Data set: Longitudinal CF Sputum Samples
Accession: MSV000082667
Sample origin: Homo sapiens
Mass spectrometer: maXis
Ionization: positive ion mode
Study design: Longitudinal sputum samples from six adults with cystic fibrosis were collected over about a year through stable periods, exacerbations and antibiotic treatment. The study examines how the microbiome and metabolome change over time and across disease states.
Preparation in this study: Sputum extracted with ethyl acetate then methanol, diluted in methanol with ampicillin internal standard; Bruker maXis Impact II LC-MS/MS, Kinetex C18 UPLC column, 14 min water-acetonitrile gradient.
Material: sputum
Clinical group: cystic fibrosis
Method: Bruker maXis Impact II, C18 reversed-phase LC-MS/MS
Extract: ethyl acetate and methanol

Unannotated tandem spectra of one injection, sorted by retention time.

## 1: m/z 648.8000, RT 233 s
86.0922 231
102.0515 599
129.0643 251
136.0735 999
137.0764 238
187.0719 336
201.1228 221
247.1095 212
258.1087 685
619.3284 239

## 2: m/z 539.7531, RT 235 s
84.0400 216
86.0927 232
120.0785 230
146.0584 271
188.0700 999
205.0948 204
226.1185 263
235.1188 534
345.1683 642
346.1718 216

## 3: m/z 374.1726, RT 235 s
70.0608 89
84.0399 80
86.0910 81
110.0688 109
116.0679 741
120.0791 999
129.1066 62
186.0941 148
231.1132 445
263.1372 62

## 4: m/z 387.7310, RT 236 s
84.0766 276
86.0924 363
129.0998 999
141.0999 288
145.0953 746
159.0905 897
173.0912 216
186.1221 302
246.1816 204
303.2037 215

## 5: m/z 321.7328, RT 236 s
84.0765 82
86.0926 999
129.1008 248
130.0844 267
143.1162 465
147.1111 370
185.1651 90
199.1801 392
227.1764 181
246.1819 217

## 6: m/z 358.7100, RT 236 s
86.0927 525
113.0686 148
115.0835 167
116.0676 278
120.0788 223
173.1271 999
185.1027 418
237.1334 358
254.1607 433
259.1553 215

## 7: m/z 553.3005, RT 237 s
72.0756 163
86.0925 234
116.0681 251
120.0782 168
129.1002 289
201.1232 448
229.1198 137
297.1572 999
298.1598 178
325.1514 407

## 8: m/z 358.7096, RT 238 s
70.0600 273
86.0923 682
116.0686 269
120.0782 240
173.1276 999
185.1025 427
195.1144 275
237.1349 391
254.1617 334
259.1572 261

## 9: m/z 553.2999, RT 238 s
86.0933 403
113.0686 201
120.0785 226
129.1001 342
201.1235 999
229.1193 177
229.1543 175
297.1559 969
306.1461 270
325.1515 205

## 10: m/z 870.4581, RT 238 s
213.0868 255
270.1105 231
287.1342 243
370.1737 250
398.1687 999
399.1712 191
497.2366 373
628.3328 877
629.3348 304
640.2964 160

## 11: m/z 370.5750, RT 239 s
70.0606 556
86.0926 745
130.0841 322
155.0799 827
157.1068 711
225.1718 552
242.1975 620
270.1936 758
284.1248 660
355.2834 999

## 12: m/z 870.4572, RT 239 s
213.0849 195
270.1085 237
287.1360 386
398.1681 999
399.1682 194
469.2458 211
497.2366 614
628.3312 894
629.3303 301
739.3667 201

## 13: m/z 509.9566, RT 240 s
84.0761 412
86.0926 398
102.0524 205
120.0796 280
129.0997 999
130.1027 175
186.1240 333
215.1375 206
226.1192 218
386.1793 334

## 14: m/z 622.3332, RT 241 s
70.0604 477
86.0924 374
116.0680 384
226.1203 383
413.9768 340
477.9933 313
540.0062 999
558.0181 283
573.7870 259
574.2972 288

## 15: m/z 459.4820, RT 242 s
84.0405 119
84.0768 162
86.0923 119
110.0683 999
120.0775 432
130.0833 115
136.0731 652
166.0598 159
235.1191 265
237.1240 249

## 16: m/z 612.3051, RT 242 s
70.0604 129
110.0685 444
120.0782 317
136.0738 411
166.0604 154
192.1021 128
207.1242 159
235.1199 316
237.1230 999
265.1184 221

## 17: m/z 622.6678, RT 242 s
70.0611 313
136.0732 296
173.1302 275
231.0978 438
259.0941 381
328.1161 467
455.9880 323
477.9908 435
540.0083 999
558.0176 353

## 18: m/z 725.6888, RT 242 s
110.0688 352
129.1011 223
130.0641 156
136.0740 253
143.0809 133
159.0898 999
160.0928 210
186.1235 121
266.1282 143
619.3275 187

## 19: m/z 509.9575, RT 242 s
86.0927 651
120.0788 705
166.0846 812
167.0865 439
171.1113 404
185.1652 999
186.1682 563
213.1584 598
270.1823 682
271.1849 523

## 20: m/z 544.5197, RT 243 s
84.0406 225
86.0926 191
102.0518 370
110.0682 323
129.0999 152
136.0737 372
159.0906 999
160.0940 166
175.1169 141
435.2032 302

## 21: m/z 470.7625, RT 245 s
86.0927 150
120.0783 999
121.0811 94
147.1116 77
181.0962 88
207.1131 107
233.1655 140
248.1613 167
349.2092 70
446.2627 172

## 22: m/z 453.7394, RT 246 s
86.0927 608
120.0779 999
185.0552 321
202.0817 404
230.0776 446
249.1248 323
271.1770 411
304.1627 441
417.2474 422
451.2326 814

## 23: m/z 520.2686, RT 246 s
84.0764 288
86.0934 344
110.0680 999
115.0472 247
120.0777 958
129.1008 504
157.0599 589
175.0701 410
203.0657 274
209.1021 287

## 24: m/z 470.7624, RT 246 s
86.0924 145
120.0781 999
121.0824 86
129.0997 96
147.1101 83
171.1114 77
207.1144 89
233.1644 163
248.1617 165
446.2622 231

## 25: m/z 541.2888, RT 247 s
70.0601 336
110.0685 543
120.0785 828
141.1006 584
169.0965 759
178.1334 202
223.1553 999
251.1514 698
286.1771 629
298.1405 499

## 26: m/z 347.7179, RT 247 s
84.0400 118
86.0928 637
110.0681 999
132.0993 230
178.1326 212
223.1552 853
251.1505 814
268.1783 185
302.1628 215
344.1743 308

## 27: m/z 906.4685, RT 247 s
230.0779 129
288.1979 72
343.1624 138
547.2848 60
564.3000 54
677.3972 108
678.4005 94
793.3822 199
889.4514 51
906.4659 999

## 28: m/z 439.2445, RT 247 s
86.0921 456
116.0666 277
120.0782 548
136.0742 227
141.1001 257
147.1124 290
156.1007 260
201.1228 999
226.0842 221
234.1222 200

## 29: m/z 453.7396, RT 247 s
86.0926 683
120.0785 999
184.0718 336
202.0827 480
230.0782 431
249.1230 327
271.1787 355
288.2044 319
417.2471 322
451.2321 644

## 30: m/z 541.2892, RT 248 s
70.0605 275
110.0686 543
120.0782 999
141.0996 386
169.0965 615
223.1546 954
233.1646 266
251.1518 682
286.1783 424
298.1406 344

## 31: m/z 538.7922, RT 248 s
70.0605 263
86.0929 353
110.0691 320
120.0779 999
141.1007 337
169.0969 524
223.1567 652
251.1511 540
286.1799 246
298.1399 287

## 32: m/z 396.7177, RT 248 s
86.0925 469
120.0781 741
141.1014 189
156.1007 475
175.1171 145
201.1228 999
202.1259 139
249.1244 271
271.1767 125
304.1611 180

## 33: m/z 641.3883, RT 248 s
70.0604 264
86.0917 236
110.0663 126
120.0784 196
155.0802 242
199.1824 159
215.1396 175
227.1767 155
302.1370 999
303.1360 146

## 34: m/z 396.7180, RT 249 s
86.0922 551
120.0778 999
141.1010 186
156.1000 316
175.1178 276
201.1232 782
202.1302 136
249.1255 171
288.2046 182
304.1671 156

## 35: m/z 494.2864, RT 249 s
84.0754 213
86.0923 517
101.0670 233
120.0782 210
129.0994 556
141.1000 251
145.0956 999
159.0899 587
173.0915 719
186.1227 447

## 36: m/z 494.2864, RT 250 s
84.0767 291
86.0921 612
101.0678 207
120.0791 222
129.1001 748
136.0733 195
145.0955 999
159.0906 762
173.0910 570
186.1231 623

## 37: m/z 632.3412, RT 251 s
86.0931 168
130.0622 132
159.0904 197
187.0867 187
200.1402 152
201.1203 123
227.1553 125
255.1513 243
272.1769 999
273.1801 205

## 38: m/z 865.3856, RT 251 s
86.0927 131
120.0783 150
136.0734 178
159.0900 197
861.1345 583
861.3848 719
861.6351 999
861.8862 506
862.1348 388
862.3846 202

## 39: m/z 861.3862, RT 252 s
70.0607 123
86.0928 159
112.0842 64
120.0779 168
130.0629 92
136.0735 213
159.0903 228
854.1376 51
854.6365 60
861.3852 999

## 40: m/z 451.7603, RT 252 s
70.0604 151
86.0922 393
173.1278 999
185.1016 234
237.1347 259
254.1613 561
259.1560 137
302.1722 127
373.2367 158
401.2324 171

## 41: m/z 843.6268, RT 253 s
70.0609 194
86.0923 281
112.0843 102
120.0783 400
130.0636 164
132.0791 79
136.0738 340
141.1006 101
159.0901 448
843.6263 999

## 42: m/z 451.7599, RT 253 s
70.0602 124
86.0921 304
120.0771 113
173.1278 999
185.1026 178
237.1345 181
254.1621 390
259.1565 114
302.1720 97
401.2336 153

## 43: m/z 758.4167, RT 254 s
70.0607 105
86.0935 198
120.0765 129
136.0718 120
159.0902 86
173.0914 118
187.1067 999
244.1308 83
288.1595 114
296.0713 164

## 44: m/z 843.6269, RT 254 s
70.0603 162
86.0923 318
112.0841 151
120.0783 334
130.0629 177
136.0734 287
141.1010 97
159.0903 461
160.0928 72
843.6261 999

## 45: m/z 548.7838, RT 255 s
70.0602 165
125.0679 122
136.0736 999
159.0911 239
235.1443 405
256.1457 254
284.1404 130
404.2274 143
417.7178 263
418.2203 127

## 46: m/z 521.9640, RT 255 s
70.0619 111
72.0777 101
84.0772 187
86.0921 999
112.0812 102
117.0618 95
120.0777 201
129.0998 576
136.0733 474
249.1566 103

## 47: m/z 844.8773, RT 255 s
70.0605 105
86.0925 225
120.0780 212
130.0625 118
136.0733 180
159.0898 325
836.8799 70
843.1245 633
843.3751 999
844.8787 66

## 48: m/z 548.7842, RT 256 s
70.0610 198
72.0758 111
125.0693 185
136.0735 999
159.0906 208
235.1444 253
256.1450 208
284.1395 155
404.2273 109
417.7179 183

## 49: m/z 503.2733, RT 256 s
72.0766 584
86.0932 341
120.0780 999
169.0957 387
201.1227 393
230.0776 610
271.1772 391
277.1191 357
329.1473 351
451.2339 466

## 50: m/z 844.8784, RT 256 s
70.0611 222
86.0935 251
112.0849 150
120.0786 440
130.0630 141
136.0741 355
159.0897 467
229.1551 420
843.1246 525
843.3751 999

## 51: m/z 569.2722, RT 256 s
110.0680 708
118.0837 135
120.0778 293
136.0736 431
166.0597 124
229.1178 130
235.1190 339
237.1243 999
238.1282 164
265.1198 191

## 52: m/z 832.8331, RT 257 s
70.0597 102
86.0920 58
229.1552 999
230.1562 151
245.0808 56
340.1516 55
360.1039 98
442.1582 94
455.1765 77
541.2280 67

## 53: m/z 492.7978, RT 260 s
84.0404 176
86.0925 515
102.0515 999
115.0472 351
157.1318 199
187.0709 197
197.1030 334
244.0932 577
310.1886 410
327.2185 212

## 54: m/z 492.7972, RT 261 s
84.0400 241
86.0928 987
102.0512 999
112.0842 245
115.0479 590
197.1033 452
225.1709 365
244.0924 457
310.1873 374
468.3685 259

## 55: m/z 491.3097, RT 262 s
86.0927 999
102.0517 435
155.0802 454
225.1717 797
253.1666 483
284.1250 522
355.2831 387
366.2511 359
383.2776 483
468.3682 934

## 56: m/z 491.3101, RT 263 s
86.0925 999
102.0514 323
155.0799 311
225.1716 502
253.1676 300
284.1252 250
355.2821 302
366.2520 239
383.2784 330
468.3684 554

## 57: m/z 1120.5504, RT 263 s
251.1031 125
380.1472 343
398.1675 270
497.2382 240
628.3312 999
629.3345 276
741.4147 145
890.3902 157
989.4557 158
1120.5531 200

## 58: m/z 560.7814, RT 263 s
86.0923 168
132.1006 124
136.0733 218
213.0838 172
223.1081 999
251.1024 431
270.1124 203
287.1373 242
380.1482 305
398.1681 212

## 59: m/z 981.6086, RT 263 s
86.0926 103
136.0794 60
199.1779 69
226.1201 92
318.1388 58
342.1390 63
356.2147 56
486.2506 82
779.5000 62
981.6069 999

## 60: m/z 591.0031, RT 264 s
86.0922 425
120.0782 999
129.1024 128
186.1231 128
233.1650 446
234.1665 100
244.0941 159
261.1597 135
460.2520 108
573.3366 120
